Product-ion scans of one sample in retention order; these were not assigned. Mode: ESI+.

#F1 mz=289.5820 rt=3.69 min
   Product m/z  INTENSITY [%]
      287.0942             19
      283.0909             23
      278.0758             61
      274.0063             19
      273.2873             23
      271.2244             23
      269.0759             15
      269.0276             17
      255.1561             26
      253.1463             33
      251.0552             15
      249.0896             18
      247.9979             20
      245.1567             27
      242.1250             20
      223.0278             20
      217.1370             24
      217.0009             16
      214.0075             16
      213.0056             27
      197.0553             24
      194.9957             43
      181.0974             18
      176.9842             38
      175.1043             19
      163.0776             22
      151.0030             18
      139.0336             23
      135.1161             17
      132.9937             17
      127.1057             28
      125.0968             23
      122.0329             24
      121.0268            100
      109.0977             18
       95.0805             17

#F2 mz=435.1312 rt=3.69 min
   Product m/z  INTENSITY [%]
      433.2984             36
      399.2318             20
      398.1710             20
      384.0481             19
      369.7372             18
      352.1011             23
      349.2203             21
      317.0757             21
      311.1028             19
      290.1000             21
      287.0558             22
      280.0853             30
      278.0789            100
      269.0701             22
      252.0569             23
      250.9833             20
      239.9641             22
      235.0940             18
      229.1245             18
      228.0694             29
      223.0222             24
      213.1339             21
      212.0920             28
      205.0116             21
      202.0642             22
      194.9900             42
      176.9873             36
      169.0716             18
      163.0969             21
      146.0892             32
      143.0693             25
      140.0725             19
      139.0365             56
      133.0864             60
      123.0337             20
      121.0268             61

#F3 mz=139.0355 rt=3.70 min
   Product m/z  INTENSITY [%]
      139.0378            100
      122.0298              3
      121.0303             11
       95.0467             23

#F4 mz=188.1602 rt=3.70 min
   Product m/z  INTENSITY [%]
      188.1631            100
      171.1378             29
      170.0753              6
      146.1053              7
      145.0982              8
      128.1114              7
      127.1097             16
      123.0772              3

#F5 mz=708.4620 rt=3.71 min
   Product m/z  INTENSITY [%]
      702.4724             27
      700.9336             63
      697.8698             26
      689.8695             55
      634.3235             28
      614.3016             25
      610.8369             45
      600.6348             29
      565.0529             25
      478.2316             30
      469.2923             23
      432.1683             29
      387.2651             23
      385.2742             28
      373.1881             22
      369.2641             27
      344.1535             30
      337.1135             30
      294.1815             23
      293.1104             25
      283.1743             24
      281.1009             30
      278.1152             23
      268.1270             25
      261.1625             24
      234.1180             23
      223.1511             23
      213.0924             31
      199.1214             23
      193.0446             58
      178.1090             27
      158.0827             22
      133.0856            100
      117.0860             29
      115.0742             32
       87.0449             27

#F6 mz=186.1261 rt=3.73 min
   Product m/z  INTENSITY [%]
      181.1260              9
      164.1123              6
      163.9390              7
      163.1525             14
      163.1118            100
      145.1016             31
      130.0973             12
      127.0922             27
      121.0321             10
      103.0555              6

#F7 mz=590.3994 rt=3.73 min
   Product m/z  INTENSITY [%]
      588.3784             38
      583.2946             41
      580.8265             48
      575.3979             59
      574.3802             50
      573.3776             95
      552.2581             45
      544.6759             61
      518.1252             37
      508.0189             39
      453.3033             52
      446.3000             43
      439.2842             45
      412.9654             39
      399.2381             44
      382.1886             49
      357.1704             43
      337.2205             80
      309.1855             35
      290.1376             47
      259.1681             46
      251.1170             48
      240.1489             64
      235.1463             44
      219.1573             41
      199.1544             39
      191.1262            100
      185.0939             48
      177.0885             43
      174.0795             44
      161.1133             43
      147.0975             57
      133.0814             40
      131.1054             48
      103.0735             46
       93.0699             65

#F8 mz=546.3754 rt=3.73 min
   Product m/z  INTENSITY [%]
      546.3762             81
      544.5621             38
      544.4379             29
      544.3729             32
      544.3452             28
      542.3195             18
      530.3555             43
      530.2755             36
      529.3566            100
      527.2571             24
      525.9864             35
      509.3284             25
      483.8358             18
      433.0225             27
      384.8227             27
      379.9568             16
      369.2358             21
      342.0881             22
      326.0730             46
      321.9713             34
      304.1406             33
      295.1219             31
      290.8245             31
      268.1656             21
      252.1275             24
      246.1225             15
      235.1698             38
      215.0562             30
      209.0440             38
      191.1367             38
      178.1147             33
      177.1205             26
      117.0832             31
      117.0510             21
       89.0498             17
       87.0451             42

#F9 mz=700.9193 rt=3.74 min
   Product m/z  INTENSITY [%]
      700.9285             27
      699.3950             24
      697.8785             41
      694.0796             21
      620.2729             18
      601.2419             21
      588.4149             19
      573.3509             22
      539.0469             22
      496.2826             19
      452.9716             24
      408.1709             29
      383.1316             18
      367.1895             20
      353.2072             20
      338.1332             24
      333.1511             19
      332.1319             19
      328.7238             23
      294.1709             25
      274.1722             19
      266.1631             24
      257.1924             25
      251.1157             19
      247.0639             23
      237.1367             20
      235.1591             22
      228.1264             24
      193.1147             20
      191.0904             31
      177.1126             46
      175.0915             20
      169.1289             20
      169.0952             21
      133.0841            100
       87.0425             34

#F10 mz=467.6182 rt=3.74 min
   Product m/z  INTENSITY [%]
      465.1833             13
      450.2630             18
      447.7805             30
      430.2839             15
      429.2588             20
      426.1034             15
      421.1884             15
      415.3068             16
      385.2072             32
      362.0116             18
      341.9362             14
      339.1662             14
      338.1612             21
      335.1868             20
      317.1692             28
      309.1898             18
      291.1888             16
      279.8203             17
      258.1512             30
      257.1594             22
      245.1417             15
      235.1139             35
      221.1424             36
      215.1252             58
      209.1122             17
      207.1198             22
      203.1230             12
      177.1092             36
      176.0932             17
      165.1210             20
      155.0933             19
      134.0881             24
      133.0847            100
      103.0377             20
       89.0556             81
       87.0408             37

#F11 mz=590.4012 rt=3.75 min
   Product m/z  INTENSITY [%]
      590.4089            100
      588.4030             27
      588.3436             13
      588.3060             12
      574.3860             32
      573.3754             36
      537.2322             14
      535.2017             14
      465.2465             13
      423.1859             18
      390.0497             11
      384.2385             12
      379.2029             11
      371.1693             13
      366.2583             13
      352.2318             14
      337.2202             22
      325.0116             12
      323.2197             12
      320.9898             16
      307.2123             14
      256.0202             14
      253.1688             12
      212.1411             18
      201.1168             22
      191.1235             15
      173.1131             14
      147.0990             18
      147.0671             17
      133.1054             11
      133.0846             21
      115.0817             16
      113.0551             11
      103.0713             42
       89.0575             18
       87.0936             11

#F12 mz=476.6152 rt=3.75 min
   Product m/z  INTENSITY [%]
      463.2413             13
      441.2752             22
      441.1469             17
      429.2197             23
      422.3046             23
      412.2308             14
      381.2021             21
      331.2067             14
      322.1242             13
      321.2093             15
      313.1406             13
      310.1409             20
      308.2249             18
      302.1647             22
      301.1642             16
      265.1573             14
      236.0980             13
      221.1363             62
      215.1270             18
      203.1074             16
      203.0707             21
      199.1254             41
      190.1163             26
      185.0893             21
      177.1083            100
      166.0876             25
      147.0666             19
      135.0982             27
      134.0849             22
      133.0821             96
      131.0354             20
      113.0531             18
      103.0744             20
      103.0322             23
       91.0556             15
       89.0581             37

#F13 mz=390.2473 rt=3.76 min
   Product m/z  INTENSITY [%]
      388.3089             27
      388.2603             41
      388.1249             40
      374.1932             25
      372.2677             33
      355.2683             85
      354.2597             81
      352.2500             40
      350.1606             57
      344.1747             25
      338.2286             23
      337.2170             31
      337.1630             47
      281.1666             29
      277.0986             28
      262.1568             61
      261.2158             31
      237.0708             86
      224.0267             33
      215.1159             33
      201.1193             41
      193.0504             74
      191.1575             36
      182.1198             37
      177.1149             55
      176.1171             49
      175.0905             30
      173.0851             42
      150.0288             52
      143.1048             39
      133.0815             89
      129.0971             31
      122.1040             48
      102.0666            100
       96.0900             33
       89.0626             38

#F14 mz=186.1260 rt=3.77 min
   Product m/z  INTENSITY [%]
      182.1275             12
      181.1223             27
      168.1221             14
      168.0966              9
      168.0636              9
      164.1120              8
      163.9388              6
      163.1138            100
      145.9285              4
      145.1052             57
      143.0313             12
      142.0853             10
      140.0693              8
      139.0058              9
      128.9480             14
      127.0914             28
      121.0675             13
      121.0414             10
      107.0447              9
       99.0629             11

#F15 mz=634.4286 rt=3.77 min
   Product m/z  INTENSITY [%]
      634.4356            100
      632.3791             15
      632.3380              9
      622.8153              7
      620.3511             10
      617.4139             49
      511.1031              7
      439.3138              8
      413.2184              9
      409.0970              7
      398.6978              9
      398.0233              8
      386.9389              6
      383.2340              8
      368.2812              7
      351.2379             12
      349.1989              7
      341.2191              7
      338.2292              7
      318.1241              7
      304.1797              7
      287.1436              6
      265.2195             10
      249.1572              6
      247.0452              8
      235.0939              7
      206.1352              7
      205.1410              7
      191.1216              6
      163.0523              8
      162.0673             10
      147.0968             13
      133.0817             10
      129.1001              7
      101.0686             10
       89.0571              7

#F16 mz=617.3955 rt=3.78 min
   Product m/z  INTENSITY [%]
      615.4449             19
      602.3999             16
      526.2867             18
      481.2150             21
      460.1125             23
      439.2548             19
      409.1174             17
      390.2019             20
      386.2443             17
      384.0490             18
      375.9748             18
      373.1916             18
      365.2705             16
      341.2202             19
      338.0931             23
      337.2092             21
      331.1707             16
      309.1882             16
      307.2069             30
      298.1612             19
      291.1899             15
      279.1760             21
      279.1319             21
      245.1320             18
      236.1526             20
      221.1365             25
      220.9005             19
      211.0889             21
      205.0469             18
      191.1263             22
      177.1007             17
      147.0995             22
      133.0821            100
      104.0773             19
      101.0931             21
       89.0555             36

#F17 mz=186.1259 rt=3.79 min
   Product m/z  INTENSITY [%]
      186.1298            100
      182.1249             13
      181.1345              6
      181.1198              5
      179.9553             10
      164.1164              7
      163.1145             85
      145.1258              4
      145.1089              9
      127.0967              7
       99.0595              6

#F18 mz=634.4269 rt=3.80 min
   Product m/z  INTENSITY [%]
      634.4345            100
      632.5162             15
      632.4300              9
      632.3450             11
      632.0552              9
      631.9231             10
      625.8017              6
      621.3355              7
      619.2820              6
      617.4106             35
      616.2630              6
      602.7710             10
      596.0718             12
      581.3194              9
      562.8475              6
      559.9102              7
      540.6377              6
      539.1359              6
      536.9532             10
      519.2961              6
      509.2819              9
      480.1709              6
      426.2489              8
      403.1936              8
      393.1508              6
      381.2573              7
      359.2513              6
      272.1401              7
      249.1614              8
      247.1429              6
      230.1859              6
      183.1098              7
      177.1157              9
      156.0985              6
      145.0907              6
      137.0921              8

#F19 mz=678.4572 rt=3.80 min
   Product m/z  INTENSITY [%]
      678.4584            100
      675.9062              7
      662.4276              6
      661.4504              8
      643.2781              6
      627.1229              8
      578.2538              7
      557.2268              8
      497.3355              8
      468.9855              8
      462.2719              7
      430.2119              7
      392.8182              8
      341.0717              7
      329.1804              6
      320.2268              7
      295.8353              6
      288.1339              6
      287.0826              7
      257.1700             10
      238.0743              6
      237.1155              7
      230.1490              8
      225.9998              6
      221.1379              7
      191.1197             10
      177.1098             11
      169.1131             10
      149.1187              8
      147.0991              9
      134.0897              7
      133.0846              9
      103.0730              9
      101.0580              7
       89.0567              9
       87.0417              7

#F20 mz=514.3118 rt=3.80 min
   Product m/z  INTENSITY [%]
      514.3152             20
      509.2912             12
      503.2954             17
      497.2897             24
      482.2267             16
      455.1877             12
      440.9666             16
      420.2291             14
      381.1805             14
      362.2488             13
      329.1830             13
      309.1878             20
      287.1759             12
      243.1582             12
      234.0187             13
      227.1062             13
      222.1447             17
      221.1399             19
      219.1252             18
      215.1241             30
      199.1271             19
      193.1390             14
      189.1112             17
      177.1180             40
      160.1042             19
      159.0962             13
      151.0923             18
      147.0636             18
      133.0851            100
      131.0637             18
      124.0815             20
      117.0888             14
      103.0694             14
       89.0824             19
       89.0566             32
       87.0426             20

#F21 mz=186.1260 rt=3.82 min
   Product m/z  INTENSITY [%]
      186.1247             39
      181.1259             18
      168.1035              4
      164.1138             18
      163.1141            100
      159.1189              9
      146.1075              7
      145.1023             30
      142.0845              6
      128.0910              7
      127.0922             10
      119.9759              7
      115.0537              6
      111.1131              6
       97.1034              9
       89.0446             11

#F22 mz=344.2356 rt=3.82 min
   Product m/z  INTENSITY [%]
      328.2518             37
      327.2316             26
      327.1949              8
      326.2319             74
      323.2162             11
      310.2352            100
      308.2227             31
      308.1896             10
      262.2016              7
      257.1271             11
      251.2021             57
      236.1464              6
      235.2031              5
      233.1950             25
      217.1991             11
      217.0935             13
      215.1863              9
      214.1436             20
      205.1033             17
      185.0963             13
      165.0085              6
      159.0863             19
      151.1533             15
      145.0801              8
      142.9352              9
      140.0682              7
      135.1129             16
      109.0249             11
      107.9628             11
      103.0357             10
       95.0820             17

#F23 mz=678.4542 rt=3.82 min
   Product m/z  INTENSITY [%]
      676.3718             24
      676.0994             30
      676.0287             37
      662.4465             39
      661.4338            100
      659.2136             21
      594.1589             22
      545.5609             31
      496.2675             20
      493.2173             21
      486.2580             20
      447.3197             21
      440.2107             24
      418.1254             22
      417.7126             35
      392.2013             28
      385.1863             21
      385.1580             22
      383.1852             28
      345.2105             20
      328.0382             28
      311.1292             22
      291.1797             22
      265.2126             26
      264.1407             23
      255.1478             25
      244.1653             25
      233.1364             20
      230.0958             23
      229.1243             28
      196.1146             22
      191.1266             35
      189.1127             32
      177.1085             21
      109.0496             28
       87.0429             24

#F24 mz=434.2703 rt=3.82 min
   Product m/z  INTENSITY [%]
      432.2897             25
      432.2350             52
      399.1981             17
      393.0916             10
      388.2485             25
      387.9356              9
      373.1921             18
      369.1573             17
      347.2025             25
      345.2026             23
      338.2433             20
      309.1825             27
      284.1337             22
      280.1020             12
      268.1002             14
      242.1264             27
      240.1010             26
      229.1278             30
      228.1655              7
      228.1208             82
      221.1345             32
      197.1548             35
      196.0844             28
      195.0504             24
      194.0656             25
      193.0478            100
      191.1256             28
      187.1276             25
      177.1119             31
      160.1091             27
      155.1038             13
      141.8529             11
      133.0876             55
       89.0604             28
       87.0603             40

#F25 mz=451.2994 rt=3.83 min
   Product m/z  INTENSITY [%]
      449.2929             11
      442.7940             15
      435.7406             14
      434.1974             11
      431.2563             15
      414.2188             12
      413.2859              9
      390.2094             10
      367.2171              9
      338.2011             12
      335.2986             17
      327.7684             23
      312.1820             15
      305.1713             16
      279.1204             15
      253.1693             15
      250.1712             14
      247.1011             17
      238.0746             14
      237.0723             25
      235.1526             15
      228.1196             32
      227.1200             19
      224.2042             15
      210.1274             19
      199.0912             18
      195.0519             19
      193.0469            100
      192.9090              9
      177.1088             17
      173.1144             14
      149.0188             17
      147.0950             25
      129.0858             11
      109.0708             20
      103.0735             33

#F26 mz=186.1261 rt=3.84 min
   Product m/z  INTENSITY [%]
      186.1296             67
      181.1245              9
      164.1170             23
      163.1115            100
      161.1050              9
      146.1119             16
      145.9277              7
      145.1000             29
      143.9987              8
      142.0930             13
      139.9897              8
      128.0910              6
      127.0928             19
      121.0271             14
      113.0570              8
      105.9366              8
       75.0241             12

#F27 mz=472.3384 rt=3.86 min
   Product m/z  INTENSITY [%]
      472.3346             15
      470.3466             24
      464.8065             23
      457.8651             31
      453.2396             19
      432.0536             24
      429.0663             29
      417.2254             22
      385.1353             18
      360.2656             33
      334.2744             17
      311.1898             30
      309.1909             19
      283.1439             26
      279.1813             28
      253.1560             19
      247.0794             22
      237.0727             31
      235.1489             31
      221.1319             53
      219.1590             33
      219.1132             32
      213.1144             17
      205.1445             23
      204.1168             32
      203.0786             23
      193.0463            100
      191.1249             17
      184.0697             28
      177.1138             50
      173.1139             34
      162.0125             31
      145.1194             49
      133.0720             31
      117.0941             21
       89.0475             22

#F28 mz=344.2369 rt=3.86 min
   Product m/z  INTENSITY [%]
      344.2396             15
      327.2376             13
      326.2316            100
      310.2359              9
      308.2214             12
      251.1998             13
      233.1888              4
       95.0844              5

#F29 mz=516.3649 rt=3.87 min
   Product m/z  INTENSITY [%]
      516.3699            100
      514.3586             12
      514.2416             18
      504.7737             16
      500.3857             17
      500.3428             17
      499.3427             53
      496.7599             12
      441.3111             11
      387.2466             14
      380.0874             13
      349.0017             10
      335.1857             10
      332.7364             11
      331.1848             11
      321.2305             15
      302.7632             10
      253.1876             16
      251.1449             12
      237.1714             12
      228.1162             17
      228.0959             12
      226.1081             11
      225.1144             16
      223.9725             15
      223.1626             14
      209.1251             14
      203.1067             10
      191.1409             13
      177.1140             22
      161.1078             19
      147.1055             15
      124.0787             19
      117.0902             12
      103.0734             21
      101.0585             13

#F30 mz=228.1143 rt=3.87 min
   Product m/z  INTENSITY [%]
      228.1171            100
      212.1660              8
      211.1361             10
      185.9839              9
      183.1622              3
      153.9778             13

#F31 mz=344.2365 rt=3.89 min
   Product m/z  INTENSITY [%]
      342.2072              7
      328.2375             22
      327.2318             32
      327.1612              4
      326.2302            100
      325.3896              6
      322.0334              7
      310.2350             11
      309.2353              7
      308.2190             32
      304.9872              5
      303.9589              7
      303.1928              5
      300.0105              4
      289.1773              9
      269.2098              6
      268.8088              6
      253.2164             10
      251.2389              5
      251.2008             33
      250.1785              6
      235.2040              9
      233.1875             16
      225.0835              7
      224.2140              8
      197.1396              7
      161.1332             10
      160.1158              7
      151.1098              7
      149.1314              9
      128.0711             10
      107.0812             10

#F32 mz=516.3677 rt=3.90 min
   Product m/z  INTENSITY [%]
      516.3754            100
      509.3245             26
      508.8233             38
      499.3461             83
      497.3181             35
      440.3129             30
      435.2170             33
      399.1643             23
      399.1259             25
      367.1389             29
      365.2747             37
      348.0956             26
      327.1890             37
      314.2186             24
      313.1913             25
      308.2226             43
      290.1644             27
      283.1537             27
      250.1594             29
      228.1249             42
      226.1006             35
      225.1029             44
      219.1601             23
      195.0904             24
      195.0358             38
      193.0502             30
      191.1199             25
      177.1220             29
      173.1157             26
      161.1124             31
      159.0721             33
      157.0878             28
      147.1009             47
      134.0877             23
      133.0791             46
      117.0908             30

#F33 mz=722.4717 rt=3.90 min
   Product m/z  INTENSITY [%]
      720.4439             69
      719.7228             63
      719.4978             61
      715.1411             93
      707.4650             60
      705.4991             49
      697.1072             83
      671.8362             61
      628.3454            100
      580.0972             52
      566.3285             56
      552.0320             50
      482.7445             88
      460.9828             61
      421.7216             66
      420.9075             60
      391.2056             59
      381.2494             48
      381.1927             50
      373.1980             62
      371.1853             69
      300.1244             79
      294.0530             48
      291.1768             47
      283.1619             47
      279.1800             53
      274.9936             48
      240.1694             56
      193.0690             74
      191.1060             51
      186.0928             58
      171.1089             59
      167.1138             49
      133.0821             70
       87.0521             47
       84.0338             83

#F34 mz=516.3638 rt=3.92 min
   Product m/z  INTENSITY [%]
      514.3641             46
      509.3332             25
      508.8434             24
      506.2264             32
      502.2719             32
      501.3528             31
      499.3502             58
      472.2910             25
      451.2644             22
      442.2370             31
      403.1770             26
      353.7244             31
      331.7671             28
      327.2020             21
      310.1439             20
      309.1706             24
      309.0739             21
      303.2010             20
      266.0918             28
      263.1800             22
      252.2094             25
      237.0704             31
      235.1547             28
      230.1511             26
      229.1206             33
      228.1180            100
      219.0882             30
      199.1254             26
      194.0463             21
      193.0486             46
      189.1517             21
      175.0863             33
      168.1073             32
      133.0823             27
      129.0919             24
       89.0595             69

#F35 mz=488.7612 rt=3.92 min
   Product m/z  INTENSITY [%]
      487.2237             31
      486.3252             20
      467.2914              9
      450.2753             13
      429.2763             12
      397.2292             11
      378.0065              9
      371.2394             10
      354.2249              9
      325.1152             12
      319.0459             11
      313.0508             12
      296.0261             12
      293.0373             20
      285.1740              9
      277.0957             14
      247.1450             10
      242.1537             12
      239.0735              9
      238.0869             17
      237.0792             28
      227.0880             21
      225.2028             10
      221.1441             11
      209.1383             12
      205.0617             13
      195.0497             12
      193.0482            100
      191.1293             12
      189.0377             15
      186.1104             12
      177.1087             13
      176.0981             12
      150.0272             13
      133.0803             31
       89.0568             19

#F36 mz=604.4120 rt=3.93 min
   Product m/z  INTENSITY [%]
      602.4377             41
      599.0077             29
      597.6801             34
      597.3629             27
      597.0025             29
      594.1800             27
      588.3943             40
      587.4008             36
      574.8432             20
      563.5139             33
      514.8172             21
      471.7844             20
      458.7898             23
      423.2997             22
      414.0114             25
      317.1424             20
      314.1400             24
      313.1453             22
      312.1841             28
      309.1795             33
      303.1860             25
      270.8367             28
      265.1582             38
      239.1488             21
      228.1213             33
      221.1367             48
      207.1208             25
      199.1251             37
      184.0844             30
      177.1104            100
      147.0965             37
      143.1108             23
      133.0836             76
      103.0738             27
      103.0383             33
       89.0569             86

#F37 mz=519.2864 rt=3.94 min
   Product m/z  INTENSITY [%]
      512.3005              9
      511.2945             18
      510.8210             15
      510.7833             16
      499.3411              8
      437.9763              8
      426.2667              8
      414.2372              9
      389.2060              8
      385.2388              8
      368.2412              7
      351.1707             10
      340.2422             10
      325.1257             17
      309.1877             11
      284.1297             10
      279.1885              9
      278.1570              7
      276.0657             12
      275.1518              9
      262.0444              8
      240.9870              8
      237.0720             34
      229.1024              7
      203.1354             10
      199.1218             11
      193.0488            100
      191.1258              9
      177.1105             14
      173.1169             17
      141.0692              8
      133.0793              8
      129.1149             13
      121.0896              9
      117.0943             12
       89.0558              8

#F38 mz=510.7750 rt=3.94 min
   Product m/z  INTENSITY [%]
      474.0405             14
      448.1166             19
      447.2356             16
      420.1398             17
      410.2456             17
      409.1405             16
      402.2159             13
      383.2311             16
      366.1117             25
      353.2180             14
      328.1396             18
      325.1390             13
      309.1928             14
      295.6805             23
      274.1978             21
      273.0269             14
      272.1705             19
      263.1387             15
      261.0182             17
      253.1621             16
      244.1535             19
      237.0706             30
      222.9832             16
      222.1318             13
      221.1348             24
      194.0414             19
      193.0749             23
      193.0484            100
      177.1086             34
      177.0509             14
      176.1316             18
      152.0578             16
      134.0891             17
      133.0811             66
      131.1033             15
       89.0599             44

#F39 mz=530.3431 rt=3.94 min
   Product m/z  INTENSITY [%]
      528.3615             15
      521.6519             15
      514.3287             19
      513.3378             43
      510.2566             16
      475.2741             16
      414.1707             30
      397.2655             18
      393.2786             15
      367.9540             16
      362.7399             29
      321.0838             15
      299.9197             14
      294.1978             25
      279.0771             16
      276.2375             16
      257.1683             25
      254.1665             19
      253.1101             17
      237.0694             54
      231.9372             15
      229.1175             25
      228.1278             18
      221.1666             18
      221.1328             16
      206.1365             14
      203.0681             14
      193.0467            100
      191.1256             17
      186.8333             17
      134.0858             31
      133.0874             36
      101.0600             24
       89.0574             29
       87.0792             26
       87.0362             23

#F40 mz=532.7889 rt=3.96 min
   Product m/z  INTENSITY [%]
      530.3597             15
      530.2612             14
      523.7849             21
      514.3325             16
      513.3281             25
      489.2062             15
      481.2090             13
      480.2722             21
      446.2017             24
      426.1148             13
      407.2192             13
      394.6858             20
      364.7098             16
      350.1725             18
      333.1900             13
      326.1276             19
      324.2157             21
      319.1641             18
      292.1826             15
      263.1787             14
      243.1048             16
      238.0803             18
      237.0753             48
      219.1205             21
      210.0822             15
      209.1279             15
      194.0418             16
      193.1004             27
      193.0457            100
      177.1087             21
      175.0971             20
      173.0923             15
      133.0847             33
      117.0962             18
      102.0677             25
       89.0577             23

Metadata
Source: Homo sapiens
Mass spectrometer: maXis
Study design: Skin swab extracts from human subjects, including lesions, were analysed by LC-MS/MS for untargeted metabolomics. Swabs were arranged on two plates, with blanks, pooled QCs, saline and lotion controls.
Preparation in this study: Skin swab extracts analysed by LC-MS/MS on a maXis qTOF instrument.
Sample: material: skin swab extract
Study: skin swabs
MassIVE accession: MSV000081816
